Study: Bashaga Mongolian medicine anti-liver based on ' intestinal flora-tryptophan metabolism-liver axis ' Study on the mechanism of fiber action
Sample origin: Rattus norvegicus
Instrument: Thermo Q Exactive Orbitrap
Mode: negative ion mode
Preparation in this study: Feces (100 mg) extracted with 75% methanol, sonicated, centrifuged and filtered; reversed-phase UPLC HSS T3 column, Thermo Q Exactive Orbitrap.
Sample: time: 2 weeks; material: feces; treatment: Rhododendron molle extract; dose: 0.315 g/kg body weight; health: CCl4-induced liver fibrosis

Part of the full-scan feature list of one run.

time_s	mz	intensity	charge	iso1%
316	483.2052	1.5e5	-	-
316	496.3005	9.5e4	-	-
316	193.9098	9.1e4	-	-
318	357.1737	3.2e5	1	22
318	667.2521	3.0e5	-	-
318	583.2909	1.7e5	-	-
318	495.2959	1.5e5	-	-
318	600.2785	1.2e5	-	-
318	309.2068	7.0e4	-	-
318	146.9222	5.9e4	-	-
321	207.1018	5.4e5	-	-
321	586.2991	3.9e5	1	24
321	651.4105	3.7e5	1	39
321	255.1598	3.0e5	1	18
321	640.2336	2.9e5	-	-
321	520.3267	2.9e5	1	15
321	359.2435	2.7e5	-	-
321	251.0920	2.6e5	-	-
321	633.2717	2.3e5	1	35
321	583.2545	1.8e5	-	-
321	535.2366	1.7e5	-	-
321	285.1258	1.4e5	-	-
321	681.2311	1.0e5	-	-
321	216.0123	1.0e5	-	-
321	208.9356	9.8e4	-	-
321	440.2104	9.0e4	-	-
321	647.2508	8.2e4	-	-
321	517.2806	5.3e4	-	-
323	317.0661	3.4e5	-	-
323	895.6304	6.8e4	-	-
323	631.2778	6.5e4	-	-
325	650.3800	2.4e5	-	-
325	506.3437	1.1e5	-	-
325	158.8455	8.6e4	-	-
325	506.3192	7.5e4	-	-
325	570.3641	6.1e4	-	-
325	586.3209	5.8e4	-	-
325	229.1803	4.8e4	-	-
327	399.1840	5.1e5	1	21
327	457.2958	3.5e5	1	35
